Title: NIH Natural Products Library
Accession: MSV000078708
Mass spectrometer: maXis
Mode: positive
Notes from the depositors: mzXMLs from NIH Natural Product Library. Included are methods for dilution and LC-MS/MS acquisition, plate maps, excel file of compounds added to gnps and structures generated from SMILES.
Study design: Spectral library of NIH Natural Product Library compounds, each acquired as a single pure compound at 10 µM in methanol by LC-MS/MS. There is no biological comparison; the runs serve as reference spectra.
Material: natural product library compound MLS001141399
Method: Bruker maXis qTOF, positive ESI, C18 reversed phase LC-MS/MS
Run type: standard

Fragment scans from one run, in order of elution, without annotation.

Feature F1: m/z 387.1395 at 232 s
dominant, > 60 %: 205.130. major, 25–60 %: 178.121,206.135. minor, 5–25 %: 116.839,159.075,161.086,165.049,166.047,167.062,174.094,175.097,176.163,194.809,206.159,208.112,223.114,246.870,276.097.

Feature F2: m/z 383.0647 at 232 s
dominant, > 60 %: 174.091. major, 25–60 %: 142.065,143.073,159.066,183.148,188.103,200.104,212.108,236.099,365.187. minor, 5–25 %: 137.861,161.092,181.089,227.129,239.111,246.861,305.170,336.157.

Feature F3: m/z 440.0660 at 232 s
dominant, > 60 %: 245.130. major, 25–60 %: 112.061,160.073,165.038,205.131,213.115,231.294,243.076,250.108,273.121,283.799,288.959,296.139,314.866,323.234,335.926,337.848,346.240.

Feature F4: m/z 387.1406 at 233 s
dominant, > 60 %: 205.131. major, 25–60 %: 178.120. minor, 5–25 %: 118.070,132.899,140.817,145.081,155.019,160.070,165.055,175.219,179.123,205.080,206.133,211.034,215.101,217.079,245.103,364.271.

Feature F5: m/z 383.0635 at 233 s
dominant, > 60 %: 174.090. major, 25–60 %: 143.069,148.074,150.034,159.042,163.121,165.061,165.922,172.997,178.116,194.970,205.074,205.122,215.060,234.088,266.880,313.208,367.179.

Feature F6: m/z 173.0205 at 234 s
dominant, > 60 %: 97.993. major, 25–60 %: 130.249,156.958. minor, 5–25 %: 129.405,130.446.

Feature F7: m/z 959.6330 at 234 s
dominant, > 60 %: 443.158. major, 25–60 %: 158.974,205.077,210.072,238.134,288.885,313.166,372.911,385.018,444.158,510.801,536.762,555.055,642.857,658.754,671.844,801.747,846.908.

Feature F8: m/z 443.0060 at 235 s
dominant, > 60 %: 103.869,134.995,145.016,206.917,211.080,216.830,258.916,260.995,264.868,323.224,323.392,326.161. major, 25–60 %: 142.071,296.889,436.873,437.094. minor, 5–25 %: 331.774.

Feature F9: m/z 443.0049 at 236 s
dominant, > 60 %: 111.046,211.084. major, 25–60 %: 99.854,131.006,220.878,220.943,223.040,238.951,272.873,292.853,338.013,360.797.

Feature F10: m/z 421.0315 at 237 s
dominant, > 60 %: 189.102. major, 25–60 %: 146.062,147.067,160.076,190.106. minor, 5–25 %: 109.051,122.056,133.054,134.061,148.075,161.077,173.085,188.070,191.117,203.072,231.066,232.121,256.097.

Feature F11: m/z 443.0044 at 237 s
dominant, > 60 %: 138.027,211.086,214.914,276.723,283.029. major, 25–60 %: 191.994,212.084,213.097,214.089,224.898,254.115,256.918,263.137,280.927,298.235,323.127,359.244,401.096.

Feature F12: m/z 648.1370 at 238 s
dominant, > 60 %: 383.262,443.160. major, 25–60 %: 111.073,211.086,234.133,285.109,288.909,302.114,322.912,342.970,347.920,396.882,407.294,412.941,420.840,460.663,558.708,613.438.

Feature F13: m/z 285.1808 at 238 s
dominant, > 60 %: 178.125,205.132,206.138,231.101. major, 25–60 %: 100.075,129.020,145.856,152.008,201.875,206.082,208.986,233.817,239.062,239.906,241.737,265.078,285.179. minor, 5–25 %: 276.104.

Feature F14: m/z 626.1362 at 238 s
dominant, > 60 %: 443.157. major, 25–60 %: 444.159. minor, 5–25 %: 128.061,276.875,304.225,314.926,349.823,389.384,420.036,441.850,441.959,443.881,445.159,448.843,503.061,540.151,545.153,554.900.

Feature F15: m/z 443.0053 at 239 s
dominant, > 60 %: 158.037,211.082. major, 25–60 %: 96.948,178.089,205.853,227.076,252.133,259.091,332.100,334.807,339.236,355.816,377.100,402.061,404.047,408.926,431.233,443.001.

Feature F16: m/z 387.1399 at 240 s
dominant, > 60 %: 205.132. major, 25–60 %: 178.122. minor, 5–25 %: 106.086,148.990,175.881,179.125,180.129,206.130,207.130,270.861. trace, ≤ 5 %: 143.942,156.146,158.969,205.071,216.953,223.156,228.124,383.917.

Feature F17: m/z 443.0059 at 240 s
dominant, > 60 %: 211.086. major, 25–60 %: 166.137,189.098,197.085,213.057,213.080,229.093,249.080,258.189,277.104,320.210,329.389,333.116,364.180,371.858,422.169,440.146,440.653.

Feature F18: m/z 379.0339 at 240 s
dominant, > 60 %: 146.058,264.129,286.108,291.151,347.142. major, 25–60 %: 160.073,161.086,183.120,183.151,184.899,244.120,247.075,262.125,276.122,277.131,289.126,315.226,348.138.

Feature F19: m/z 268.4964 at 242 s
dominant, > 60 %: 123.035,124.121,143.074,158.092,261.015,263.095. major, 25–60 %: 97.089,101.953,129.070,147.041,153.046,169.062,204.075,213.031,213.060,227.022,248.072,262.022.

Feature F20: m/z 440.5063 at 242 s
dominant, > 60 %: 211.084. major, 25–60 %: 178.014,193.047,209.058,239.065,248.067,286.098,318.045,421.172,422.173. minor, 5–25 %: 109.050,118.073,191.118,192.239,254.106,287.156,289.728,432.888.

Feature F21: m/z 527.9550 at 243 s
dominant, > 60 %: 443.163,444.154. major, 25–60 %: 144.076,256.115,272.019,292.976,314.845,340.744,415.951,422.161,423.093,432.106,443.213,445.156,466.315,522.126,525.268,525.925.

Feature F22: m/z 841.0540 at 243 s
dominant, > 60 %: 421.174,443.148. major, 25–60 %: 422.178. minor, 5–25 %: 204.075,280.944,404.179,411.926,417.837,423.198,436.416,443.206,443.974,505.117,547.024,619.903,655.625,714.683,733.804.

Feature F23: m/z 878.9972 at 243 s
dominant, > 60 %: 459.126. major, 25–60 %: 443.158. minor, 5–25 %: 135.002,230.104,300.291,345.926,360.827,435.821,444.168,460.135,461.127,540.781,633.099,750.825,751.938,757.012,823.675,871.402.

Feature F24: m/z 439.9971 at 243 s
dominant, > 60 %: 145.011,146.058,159.999,183.044,189.101,190.123,199.881,211.084,213.108,230.067,239.096,256.086,257.975,286.084,324.104,333.116,334.127,421.176.

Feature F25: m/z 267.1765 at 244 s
dominant, > 60 %: 143.072,158.096. major, 25–60 %: 116.059,124.115,137.103,143.027,146.065,157.089,158.062,168.072,169.067,189.101,205.034,230.989,242.038. minor, 5–25 %: 143.110,148.986,233.078.

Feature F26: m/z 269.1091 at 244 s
dominant, > 60 %: 143.073,158.098. major, 25–60 %: 248.079. minor, 5–25 %: 117.061,118.073,119.089,124.110,160.080,181.057,189.106,195.051,199.035,213.051,227.071,236.074,247.042,248.998,262.008.

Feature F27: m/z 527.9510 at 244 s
dominant, > 60 %: 443.156. major, 25–60 %: 212.099,285.334,349.965,392.174,399.209,444.158,525.155. minor, 5–25 %: 167.188,251.732,277.067,287.102,355.144,383.056,407.841,416.102,443.668,445.069.

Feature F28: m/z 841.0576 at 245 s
dominant, > 60 %: 421.172,444.160. major, 25–60 %: 306.869,422.177,443.156,593.889,764.131. minor, 5–25 %: 330.253,338.097,376.772,414.111,423.057,423.184,448.228,541.142,573.898,578.216,585.075.

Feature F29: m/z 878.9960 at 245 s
dominant, > 60 %: 443.154,459.133. major, 25–60 %: 371.981,460.140,476.847. minor, 5–25 %: 218.842,367.882,391.087,406.869,407.098,460.202,461.134,461.334,664.451,710.678,802.045,803.714,834.368.

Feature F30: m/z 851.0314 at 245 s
dominant, > 60 %: 443.155,444.161. minor, 5–25 %: 314.329,405.116,428.420,445.161,445.212,446.868,472.031,527.067,538.063,540.119,567.280,582.992,606.067,622.875,623.918,673.217.

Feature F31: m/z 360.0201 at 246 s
dominant, > 60 %: 128.072,203.069. major, 25–60 %: 114.051,124.079,126.086,142.085,161.102,162.072,175.073,190.060,201.073,244.092,248.076,255.030,260.092,314.135. minor, 5–25 %: 125.086,286.140.

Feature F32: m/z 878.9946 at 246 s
dominant, > 60 %: 443.154,459.132. major, 25–60 %: 119.046,190.077,216.783,219.172,344.007,443.014,444.156,460.129,462.129,462.159,508.500,528.027,577.723,705.968,722.970,741.708.

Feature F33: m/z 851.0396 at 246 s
dominant, > 60 %: 443.157. major, 25–60 %: 344.938,445.165. minor, 5–25 %: 420.457,444.166,461.120,480.941,506.805,605.787,624.057,631.017,681.021,708.196,719.154,719.790,733.346,756.858,808.076.

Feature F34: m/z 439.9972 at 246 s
dominant, > 60 %: 211.083. major, 25–60 %: 213.099,333.118. minor, 5–25 %: 99.086,119.840,177.081,185.059,227.097,246.158,254.092,264.787,324.119,325.087,330.101,334.121,384.268,386.703,431.122.

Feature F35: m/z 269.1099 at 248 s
dominant, > 60 %: 146.059,158.095,189.099,227.067,239.067,248.077. major, 25–60 %: 117.065,143.072,186.021,190.070,211.071,216.068,217.020,233.016,235.036,239.145,247.026,260.998.

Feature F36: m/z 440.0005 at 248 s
dominant, > 60 %: 211.083. major, 25–60 %: 213.103,324.110,333.120,421.173,422.180. minor, 5–25 %: 146.069,191.116,230.064,248.080,251.154,254.098,270.085,317.123,368.695,375.000,384.149,401.088.

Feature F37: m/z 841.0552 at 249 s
dominant, > 60 %: 421.174. major, 25–60 %: 422.181. minor, 5–25 %: 189.100,217.088,224.821,231.068,307.779,328.909,337.110,348.173,362.128,423.216,443.158,445.150,479.912,622.835,629.139,665.472.

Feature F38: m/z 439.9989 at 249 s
dominant, > 60 %: 189.104,193.050,211.085. major, 25–60 %: 133.046,161.041,166.019,173.076,190.109,201.759,236.071,299.006,318.059,334.127,334.316,338.965,409.152,421.179,437.239.

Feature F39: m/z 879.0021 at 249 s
dominant, > 60 %: 459.129. major, 25–60 %: 460.134. minor, 5–25 %: 253.231,333.200,336.175,344.849,358.249,443.155,444.146,444.181,445.170,459.203,461.148,462.194,464.117,620.106,704.050,782.945.

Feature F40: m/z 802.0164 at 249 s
dominant, > 60 %: 443.157. major, 25–60 %: 404.100,444.163. minor, 5–25 %: 109.058,161.076,193.043,243.946,320.015,421.172,440.141,441.156,445.153,446.733,451.212,498.896,561.761,564.132,762.102.

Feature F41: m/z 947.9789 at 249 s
dominant, > 60 %: 443.152. major, 25–60 %: 135.000,234.194,239.148,422.054,444.148,446.157,481.037,489.151,511.817,517.135,552.016,561.997,577.063,585.200,629.943,694.986,780.191.

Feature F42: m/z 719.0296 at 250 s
dominant, > 60 %: 443.151,444.158. major, 25–60 %: 128.070,152.048,190.060,191.063,220.089,262.308,273.083,279.907,314.136,319.068,325.065,360.145,361.149,470.173,602.329,691.129.

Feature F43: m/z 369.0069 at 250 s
dominant, > 60 %: 297.087. major, 25–60 %: 120.044,125.023,249.083,265.007,266.048,281.036,281.058,294.104,296.063,305.045,308.101,309.997. minor, 5–25 %: 229.012,241.088,267.080,298.074,325.065.

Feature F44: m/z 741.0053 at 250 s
dominant, > 60 %: 382.124. major, 25–60 %: 383.125,384.132,426.757,509.380,692.789. minor, 5–25 %: 227.860,228.891,244.994,293.037,338.675,398.096,404.110,409.885,443.162,498.972,501.072,536.125.

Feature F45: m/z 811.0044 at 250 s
dominant, > 60 %: 443.155. major, 25–60 %: 370.156,404.103,452.324,462.074,616.666,648.014. minor, 5–25 %: 243.085,274.898,382.106,420.098,444.140,447.192,448.211,469.149,469.194,532.059,622.055.

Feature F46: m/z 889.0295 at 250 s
dominant, > 60 %: 443.159. major, 25–60 %: 444.162. minor, 5–25 %: 160.090,269.004,309.136,404.106,405.130,446.195,446.439,460.095,554.750,584.209,600.245,622.735,673.165,698.100,797.851,869.400.

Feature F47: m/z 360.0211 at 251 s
dominant, > 60 %: 128.071,142.087,175.076,203.071. major, 25–60 %: 99.045,173.059,204.072. minor, 5–25 %: 105.071,112.076,114.055,117.071,119.087,126.092,129.071,145.069,147.080,201.064,231.065.

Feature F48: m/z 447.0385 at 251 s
dominant, > 60 %: 189.103. major, 25–60 %: 146.061,173.085,190.103. minor, 5–25 %: 132.045,134.058,141.070,147.067,148.076,160.073,171.078,189.054,191.113,200.078,201.090,229.088,231.773,440.934.

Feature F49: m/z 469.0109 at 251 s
dominant, > 60 %: 211.084. major, 25–60 %: 98.039,130.090,138.095,163.017,172.043,203.067,251.047,255.122,287.973,293.971,327.164,341.244,353.904,402.073,418.146,432.094,463.097.

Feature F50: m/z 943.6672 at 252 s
dominant, > 60 %: 469.163. major, 25–60 %: 184.883,228.034,269.105,350.211,360.917,365.108,403.136,405.112,443.166,522.212,582.925,671.967,717.959,745.431,759.088,780.202,795.183.

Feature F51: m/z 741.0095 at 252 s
dominant, > 60 %: 382.122. major, 25–60 %: 203.127,224.031,255.112,342.809,404.112,435.103,466.057,469.177,470.191,518.100,540.212,576.007,586.814,604.925. minor, 5–25 %: 109.912,383.137,386.132.

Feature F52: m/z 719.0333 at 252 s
dominant, > 60 %: 360.148. major, 25–60 %: 342.138. minor, 5–25 %: 124.044,156.074,162.185,190.052,231.059,247.092,293.047,314.146,357.074,361.125,406.090,410.833,442.172,471.174,484.076,518.082.

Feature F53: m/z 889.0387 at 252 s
dominant, > 60 %: 443.158,444.159. major, 25–60 %: 254.915,404.119,469.179. minor, 5–25 %: 191.768,232.116,268.113,436.154,442.386,470.165,593.554,597.955,603.052,633.540,634.833,727.430,866.029.

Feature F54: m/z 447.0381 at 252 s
dominant, > 60 %: 189.102. major, 25–60 %: 146.061. minor, 5–25 %: 109.053,147.067,148.075,160.077,173.083,190.105,191.117,201.092,229.086,232.122. trace, ≤ 5 %: 122.061,134.059,159.069,162.091,230.090,233.123.

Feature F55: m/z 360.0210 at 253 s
dominant, > 60 %: 128.071,203.070. major, 25–60 %: 126.091,130.088,142.087,145.064,175.077,314.135. minor, 5–25 %: 147.041,147.077,156.064,162.061,173.060,190.062,191.073,201.070,272.093,342.127.

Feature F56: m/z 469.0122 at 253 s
dominant, > 60 %: 211.082. major, 25–60 %: 213.097,254.103,382.118. minor, 5–25 %: 107.933,123.121,132.079,168.047,203.067,214.102,233.999,238.051,239.084,239.133,246.861,286.145,309.087,447.187.

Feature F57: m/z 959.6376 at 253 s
dominant, > 60 %: 469.174. major, 25–60 %: 156.961,211.086,327.179,354.091,404.114,410.014,470.161,471.184,473.325,494.802,612.783,694.954,734.339,744.904,878.001,925.220,957.966.

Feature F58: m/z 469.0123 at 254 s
dominant, > 60 %: 211.084. major, 25–60 %: 212.090,213.094,255.109. minor, 5–25 %: 96.023,172.053,175.084,204.078,214.101,221.011,230.098,246.011,254.101,265.331,337.088,339.119,356.075,396.090.

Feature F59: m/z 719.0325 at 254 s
dominant, > 60 %: 360.144. major, 25–60 %: 314.139,361.148. minor, 5–25 %: 128.070,130.091,142.087,161.921,203.067,203.107,222.891,231.062,255.107,274.090,342.136,441.097,444.276,447.179,469.183.

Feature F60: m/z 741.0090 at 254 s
dominant, > 60 %: 382.127. major, 25–60 %: 383.134. minor, 5–25 %: 214.261,236.885,279.079,360.139,383.867,384.131,385.108,407.097,416.094,443.152,447.189,469.170,470.178,550.142,620.622,684.292.
